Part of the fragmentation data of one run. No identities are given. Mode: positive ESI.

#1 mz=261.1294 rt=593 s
strong (>30%): 261.130
medium (5-30%): 113.025 124.900 199.132 245.117 256.900 259.079 259.115 259.205
weak (<5%): 219.061 242.820

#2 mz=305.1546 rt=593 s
strong (>30%): 305.156
medium (5-30%): 160.112 262.033 303.102 303.237
weak (<5%): 154.983

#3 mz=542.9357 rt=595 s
strong (>30%): 135.005 270.978
medium (5-30%): 158.968 200.953 226.949 232.977 336.930 338.974 340.122 406.956 454.206 477.913 539.304 541.270

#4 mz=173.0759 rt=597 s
strong (>30%): 173.078
medium (5-30%): 130.964 132.078 136.951 147.106 148.980 158.974 161.175
weak (<5%): 88.913

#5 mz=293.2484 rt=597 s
strong (>30%): 132.083 142.123 158.961 160.132 226.952
medium (5-30%): 95.086 100.076 102.089 134.115 161.139 176.980 198.066 226.051 291.124

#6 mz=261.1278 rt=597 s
strong (>30%): 123.943 245.121 259.078 259.111
medium (5-30%): 171.109

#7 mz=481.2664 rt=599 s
strong (>30%): 481.259
medium (5-30%): 170.186 171.013 209.037 245.102 270.984 280.265 298.914 398.006 411.927 472.027 478.104 479.197 479.267

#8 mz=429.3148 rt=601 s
strong (>30%): 226.966 227.958 309.221 333.172 359.185 427.308 427.370 429.316
medium (5-30%): 158.958 299.238 311.288 324.328 427.214 427.335

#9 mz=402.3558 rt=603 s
strong (>30%): 135.004 283.257 284.268 318.217 335.126 340.320 373.915 399.309 402.358
medium (5-30%): 117.021 215.126 285.279 378.978 400.236

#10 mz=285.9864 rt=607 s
strong (>30%): 150.012 156.011 215.054 260.107 284.184
medium (5-30%): 284.335

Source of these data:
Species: Homo sapiens
Mass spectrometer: maXis
Material: skin swab
Clinical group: healthy
Extract: ethanol-water (1:1)
Method: electrospray ionization (positive), C18 reverse phase, maXis Impact
Title: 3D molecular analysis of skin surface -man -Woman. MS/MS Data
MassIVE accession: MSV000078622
